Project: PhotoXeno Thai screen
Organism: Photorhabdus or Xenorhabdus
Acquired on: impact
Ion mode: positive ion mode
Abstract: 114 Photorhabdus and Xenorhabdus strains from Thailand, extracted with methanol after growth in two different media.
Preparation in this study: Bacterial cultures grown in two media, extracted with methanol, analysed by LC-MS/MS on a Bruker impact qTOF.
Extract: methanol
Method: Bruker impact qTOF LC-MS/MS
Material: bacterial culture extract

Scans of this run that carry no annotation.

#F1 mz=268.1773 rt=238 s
97.076 13
105.069 24
107.049 23
109.075 13
110.070 100
120.078 24
122.096 15
126.102 78
127.087 14
127.105 13
129.101 48
134.025 42
151.075 18
163.086 14
169.109 17
189.132 13
199.119 25
209.108 18
210.130 22
216.814 60
217.149 20
220.815 13
231.122 12
247.148 13
249.160 15
251.103 21
255.114 15
260.140 15

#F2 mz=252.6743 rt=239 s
110.070 100
111.074 11
120.079 8
122.070 8
123.054 6
126.101 37
128.106 28
129.102 28
132.101 9
144.112 7
153.113 7
155.087 7
156.076 18
169.110 9
174.110 6
176.118 6
178.107 7
180.113 20
189.137 24
193.134 7
196.133 7
197.141 6
207.818 6
208.107 6
216.815 19
235.144 34
236.146 9
240.134 13

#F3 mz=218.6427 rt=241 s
95.059 7
105.032 14
109.075 3
110.070 100
111.073 9
122.070 4
123.054 7
124.086 6
126.102 40
129.101 18
144.113 3
155.092 4
166.061 4
169.108 10
176.119 7
197.140 4
199.119 7
210.129 3

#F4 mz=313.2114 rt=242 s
101.070 6
104.982 9
109.075 6
110.070 8
120.080 25
126.102 26
129.102 53
134.026 100
135.026 6
138.126 8
198.129 6
199.119 7
211.118 10
214.142 7
217.148 7
241.166 18
242.140 10
243.149 34
254.161 8
263.150 7
264.177 6
265.130 7
282.157 21
285.155 8
299.213 44
299.715 13
304.700 10
313.211 70

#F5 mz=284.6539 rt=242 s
100.038 10
107.048 41
110.070 56
116.070 12
120.079 24
126.100 30
129.069 12
129.101 36
130.050 19
139.075 9
150.056 33
155.090 11
166.088 9
192.095 42
199.119 9
205.101 19
210.131 11
211.144 14
220.089 100
221.093 23
221.812 9
230.138 9
235.115 13
235.816 16
251.153 9
269.129 9
281.150 14
281.217 9

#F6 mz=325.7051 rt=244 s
95.059 5
107.048 9
109.074 5
110.070 100
111.074 5
112.086 5
120.079 5
123.054 6
124.086 6
126.102 40
127.085 6
129.101 39
138.067 5
155.093 8
169.108 15
197.139 9
199.119 10
211.140 4
226.150 4
231.124 10
239.187 5
256.213 4
261.188 12
275.187 4
291.156 26
292.158 4
308.182 5
310.722 8

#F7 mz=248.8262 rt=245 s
95.059 16
97.073 6
98.059 13
99.090 13
103.052 9
105.069 20
107.048 7
109.076 9
110.070 100
112.086 18
120.079 16
121.028 9
121.075 6
121.083 6
126.102 34
129.102 8
130.065 8
132.101 7
136.075 9
144.111 10
151.087 8
152.071 7
159.093 6
180.112 11
183.123 6
189.078 6
199.120 6
239.152 7

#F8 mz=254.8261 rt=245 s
95.059 10
96.080 4
97.074 6
97.990 5
98.059 5
99.091 7
105.033 10
108.055 4
109.075 13
110.070 100
111.074 5
112.086 12
121.076 6
126.101 23
127.106 5
129.100 7
130.065 8
134.059 5
134.955 8
139.086 6
155.089 5
165.053 5
166.098 13
180.115 6
185.104 7
189.135 5
207.124 5
239.150 6

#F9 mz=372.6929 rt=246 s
95.059 17
104.050 12
107.048 16
110.069 88
112.085 32
126.103 16
127.086 14
129.102 43
133.087 13
138.067 18
159.090 19
166.086 18
169.132 17
172.087 20
198.068 17
200.079 14
217.118 19
226.154 30
234.811 19
240.820 19
243.088 100
249.145 20
316.210 22
330.210 63
330.709 16
338.720 14
349.711 19
367.704 26

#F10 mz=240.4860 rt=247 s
95.059 5
110.070 100
111.074 6
112.086 14
115.086 6
126.102 65
127.104 4
138.065 7
140.081 5
144.113 4
155.093 7
169.108 4
179.124 11
183.124 10
185.103 6
187.784 5
188.151 4
197.122 7
203.121 4
210.135 8
211.143 5
216.819 13
217.153 5
224.133 6
226.150 54
226.819 4
234.810 29
235.145 12

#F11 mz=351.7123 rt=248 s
110.070 14
126.102 9
129.101 6
134.027 4
147.091 23
159.091 18
173.071 12
173.107 19
175.087 9
201.065 11
203.119 7
218.092 27
219.077 8
226.150 8
234.811 10
240.819 9
245.128 5
263.139 9
291.134 15
316.211 12
316.713 5
317.113 8
330.209 100
330.710 37
331.211 7
334.140 7
335.125 15
340.203 5

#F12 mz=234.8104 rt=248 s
95.058 5
97.074 6
110.070 100
112.086 11
115.086 5
120.079 7
126.102 61
138.066 7
139.073 4
140.082 5
155.092 9
179.124 8
180.112 10
183.124 10
185.105 4
187.783 5
197.131 5
203.121 5
210.136 11
211.141 4
216.819 14
226.150 60
234.810 29
